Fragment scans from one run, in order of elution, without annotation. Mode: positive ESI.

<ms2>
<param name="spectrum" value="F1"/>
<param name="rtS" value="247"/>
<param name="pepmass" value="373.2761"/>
<mass_to_charge>98.070 112.086 128.079 167.156 168.138 193.132 224.174 225.186 238.154 251.188 269.199 294.900 355.269 373.280</mass_to_charge>
<intensity>0.078 0.046 0.115 0.068 0.088 0.048 0.149 0.052 0.048 0.059 0.062 0.048 0.089 1.000</intensity>
</ms2>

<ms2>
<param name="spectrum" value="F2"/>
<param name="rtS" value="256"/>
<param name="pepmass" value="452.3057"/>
<mass_to_charge>84.081 110.070 129.074 137.045 145.025 156.076 157.080 177.054 391.295 399.292 406.306 407.314 450.299 452.310</mass_to_charge>
<intensity>0.052 0.522 0.037 0.051 0.057 0.330 0.051 0.045 0.038 0.034 0.315 0.128 0.036 1.000</intensity>
</ms2>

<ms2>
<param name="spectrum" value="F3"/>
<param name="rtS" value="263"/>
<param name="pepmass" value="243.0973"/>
<mass_to_charge>77.037 79.054 95.046 103.055 105.040 105.069 107.048 115.051 121.064 123.043 124.047 131.048 133.064 149.056</mass_to_charge>
<intensity>0.117 0.092 0.081 0.097 0.092 0.764 0.656 0.113 0.146 0.888 0.112 0.082 1.000 0.072</intensity>
</ms2>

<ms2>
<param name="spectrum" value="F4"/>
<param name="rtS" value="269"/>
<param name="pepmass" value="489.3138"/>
<mass_to_charge>133.099 145.100 157.100 159.117 161.131 173.131 175.150 187.148 199.147 295.167 335.230 353.244 371.256 372.261</mass_to_charge>
<intensity>0.152 0.116 0.244 0.262 0.360 0.137 0.138 0.138 0.114 0.131 0.112 0.253 1.000 0.263</intensity>
</ms2>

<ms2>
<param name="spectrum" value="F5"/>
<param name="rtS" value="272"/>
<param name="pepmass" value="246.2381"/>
<mass_to_charge>88.074 102.088 106.084 124.085 132.926 228.231 229.233 246.241</mass_to_charge>
<intensity>0.084 0.041 0.046 0.039 0.028 0.185 0.057 1.000</intensity>
</ms2>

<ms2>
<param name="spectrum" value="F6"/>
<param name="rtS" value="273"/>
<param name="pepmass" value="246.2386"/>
<mass_to_charge>88.074 102.090 124.088 202.211 228.228 246.241</mass_to_charge>
<intensity>0.196 0.055 0.097 0.041 0.131 1.000</intensity>
</ms2>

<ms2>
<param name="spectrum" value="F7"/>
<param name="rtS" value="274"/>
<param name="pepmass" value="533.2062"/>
<mass_to_charge>142.937 144.934 413.266 414.271 417.238 435.249 533.214</mass_to_charge>
<intensity>1.000 0.044 0.155 0.050 0.173 0.125 0.169</intensity>
</ms2>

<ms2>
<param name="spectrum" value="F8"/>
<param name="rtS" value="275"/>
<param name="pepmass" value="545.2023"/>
<mass_to_charge>355.258 393.211 411.221 412.227 429.230 429.298 430.234 447.242 509.185 527.202 528.198 543.276 543.326 545.210</mass_to_charge>
<intensity>0.129 0.120 0.421 0.166 0.396 0.272 0.092 0.235 0.150 0.504 0.240 0.105 1.000 0.150</intensity>
</ms2>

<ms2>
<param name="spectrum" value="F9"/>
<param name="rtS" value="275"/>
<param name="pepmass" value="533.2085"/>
<mass_to_charge>142.937 413.266 414.274 415.321 417.238 435.245</mass_to_charge>
<intensity>1.000 0.140 0.059 0.047 0.157 0.079</intensity>
</ms2>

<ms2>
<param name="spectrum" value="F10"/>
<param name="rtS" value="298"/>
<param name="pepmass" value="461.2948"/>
<mass_to_charge>84.080 130.085 166.159 194.153 208.096 274.143 275.148 276.158 291.169 292.155 337.175 338.181 377.247 393.240</mass_to_charge>
<intensity>0.216 0.387 0.075 0.078 0.146 0.810 0.128 0.081 0.090 0.113 1.000 0.141 0.107 0.289</intensity>
</ms2>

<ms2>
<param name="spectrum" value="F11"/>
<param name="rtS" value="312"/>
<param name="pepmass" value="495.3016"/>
<mass_to_charge>447.244 448.246 465.254 476.797 483.265 484.259 495.308</mass_to_charge>
<intensity>0.112 0.041 0.089 0.030 0.035 0.031 1.000</intensity>
</ms2>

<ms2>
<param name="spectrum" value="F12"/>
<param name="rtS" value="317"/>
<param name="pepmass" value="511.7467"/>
<mass_to_charge>147.117 175.145 189.162 261.025 275.005 279.039 280.060 335.030 425.095 481.087 482.090 491.238 500.245 500.747</mass_to_charge>
<intensity>0.200 0.126 0.169 0.417 0.135 0.403 0.211 0.477 0.255 1.000 0.190 0.177 0.357 0.181</intensity>
</ms2>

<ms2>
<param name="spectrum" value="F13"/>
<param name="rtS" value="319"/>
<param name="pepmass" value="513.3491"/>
<mass_to_charge>119.083 147.113 173.131 177.166 201.160 261.029 271.052 279.042 280.070 335.027 481.086 500.247 500.745 513.355</mass_to_charge>
<intensity>0.056 0.052 0.044 0.047 0.044 0.046 0.043 0.090 0.046 0.110 0.102 0.056 0.064 1.000</intensity>
</ms2>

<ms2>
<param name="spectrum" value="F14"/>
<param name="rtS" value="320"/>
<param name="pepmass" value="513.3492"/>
<mass_to_charge>175.149 189.159 313.150 481.086 511.305 511.342 513.354</mass_to_charge>
<intensity>0.040 0.040 0.040 0.060 0.043 0.063 1.000</intensity>
</ms2>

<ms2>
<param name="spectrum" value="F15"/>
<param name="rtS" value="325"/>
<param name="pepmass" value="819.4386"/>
<mass_to_charge>361.072 362.086 622.027 684.378 819.449</mass_to_charge>
<intensity>0.105 0.027 0.022 0.023 1.000</intensity>
</ms2>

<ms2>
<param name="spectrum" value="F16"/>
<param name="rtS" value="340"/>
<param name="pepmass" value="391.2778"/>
<mass_to_charge>145.100 147.116 149.132 159.116 161.130 199.146 201.162 213.161 215.181 227.179 309.257 310.260 337.250 355.262</mass_to_charge>
<intensity>0.666 0.163 0.219 0.117 0.120 0.277 0.192 0.144 0.144 0.123 1.000 0.202 0.200 0.439</intensity>
</ms2>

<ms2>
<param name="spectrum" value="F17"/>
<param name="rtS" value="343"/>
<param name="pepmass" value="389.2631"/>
<mass_to_charge>145.098 147.115 161.133 197.133 199.146 201.163 213.166 215.181 307.239 309.257 325.252 353.247 355.266 371.254</mass_to_charge>
<intensity>0.673 0.930 0.157 0.213 0.348 0.219 0.181 0.177 0.193 0.511 1.000 0.253 0.196 0.164</intensity>
</ms2>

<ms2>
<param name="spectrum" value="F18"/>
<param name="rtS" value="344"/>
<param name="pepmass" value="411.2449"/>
<mass_to_charge>331.210 411.251</mass_to_charge>
<intensity>0.050 1.000</intensity>
</ms2>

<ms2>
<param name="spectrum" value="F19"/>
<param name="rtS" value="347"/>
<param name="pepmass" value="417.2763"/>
<mass_to_charge>107.084 117.070 119.084 120.087 135.079 417.281</mass_to_charge>
<intensity>0.047 0.020 0.483 0.035 0.087 1.000</intensity>
</ms2>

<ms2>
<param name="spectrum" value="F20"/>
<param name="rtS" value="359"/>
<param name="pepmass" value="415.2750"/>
<mass_to_charge>107.084 121.098 135.115 147.116 149.130 161.130 221.156 247.171 321.264 357.276 358.283 395.226 396.224 413.263</mass_to_charge>
<intensity>0.168 0.175 0.279 0.247 0.256 0.154 0.204 0.161 0.157 0.791 0.415 0.232 0.219 1.000</intensity>
</ms2>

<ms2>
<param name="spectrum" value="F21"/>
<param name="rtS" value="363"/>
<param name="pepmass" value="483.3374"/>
<mass_to_charge>149.129 173.022 299.258 423.185 437.267 481.326 483.343</mass_to_charge>
<intensity>0.037 0.039 0.101 0.045 0.097 0.048 1.000</intensity>
</ms2>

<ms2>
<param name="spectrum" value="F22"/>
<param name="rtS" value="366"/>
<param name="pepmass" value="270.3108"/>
<mass_to_charge>85.098 102.127 184.206 186.221 187.222 270.315</mass_to_charge>
<intensity>0.015 0.034 0.014 0.324 0.034 1.000</intensity>
</ms2>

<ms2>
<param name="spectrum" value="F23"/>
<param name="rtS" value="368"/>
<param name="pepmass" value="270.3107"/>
<mass_to_charge>102.128 184.205 186.220 187.223 270.314</mass_to_charge>
<intensity>0.037 0.031 0.328 0.040 1.000</intensity>
</ms2>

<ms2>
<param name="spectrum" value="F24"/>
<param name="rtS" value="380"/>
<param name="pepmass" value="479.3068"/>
<mass_to_charge>104.107 479.313</mass_to_charge>
<intensity>0.038 1.000</intensity>
</ms2>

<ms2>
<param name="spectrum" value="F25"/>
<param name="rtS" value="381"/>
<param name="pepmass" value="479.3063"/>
<mass_to_charge>479.312</mass_to_charge>
<intensity>1.000</intensity>
</ms2>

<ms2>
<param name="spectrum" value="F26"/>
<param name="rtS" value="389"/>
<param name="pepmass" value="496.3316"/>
<mass_to_charge>86.096 104.106 124.999 184.072 185.075 313.271 314.281 478.328 496.337</mass_to_charge>
<intensity>0.053 0.224 0.116 1.000 0.067 0.054 0.040 0.052 0.187</intensity>
</ms2>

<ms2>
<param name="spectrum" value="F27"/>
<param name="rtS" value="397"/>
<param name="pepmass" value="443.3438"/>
<mass_to_charge>119.084 121.099 145.101 159.115 171.115 173.132 175.146 177.162 187.148 189.159 217.154 367.299 419.174 425.343</mass_to_charge>
<intensity>0.713 0.461 0.515 0.674 0.343 0.618 0.417 0.340 0.479 0.420 0.367 0.550 0.325 1.000</intensity>
</ms2>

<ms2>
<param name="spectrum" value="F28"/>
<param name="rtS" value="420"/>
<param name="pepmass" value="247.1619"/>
<mass_to_charge>83.061 84.957 100.971 107.060 124.086 125.087 131.001 148.087 165.113 166.945 189.114 203.140 212.141 221.146</mass_to_charge>
<intensity>0.081 0.057 0.053 0.090 1.000 0.097 0.070 0.118 0.136 0.066 0.077 0.065 0.057 0.058</intensity>
</ms2>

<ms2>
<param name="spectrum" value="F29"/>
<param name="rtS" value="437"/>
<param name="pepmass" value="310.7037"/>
<mass_to_charge>97.989 107.085 109.100 121.102 123.115 133.101 149.131 159.115 161.130 175.147 222.150 231.158 240.162 249.167</mass_to_charge>
<intensity>0.120 0.185 0.159 0.135 0.124 0.109 0.121 0.155 0.157 0.196 0.114 0.617 1.000 0.204</intensity>
</ms2>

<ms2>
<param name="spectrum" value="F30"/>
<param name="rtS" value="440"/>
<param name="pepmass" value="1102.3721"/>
<mass_to_charge>481.367 482.367 644.010 645.014</mass_to_charge>
<intensity>0.270 0.130 1.000 0.133</intensity>
</ms2>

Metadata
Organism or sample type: Mus musculus
Acquired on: maXis
Study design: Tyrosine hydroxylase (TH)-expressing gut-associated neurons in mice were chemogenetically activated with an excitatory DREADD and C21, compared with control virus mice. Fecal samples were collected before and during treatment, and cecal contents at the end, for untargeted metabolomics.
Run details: genotype: TH-Cre; time: day 1 of C21; material: feces; treatment: control virus (no DREADD) with C21
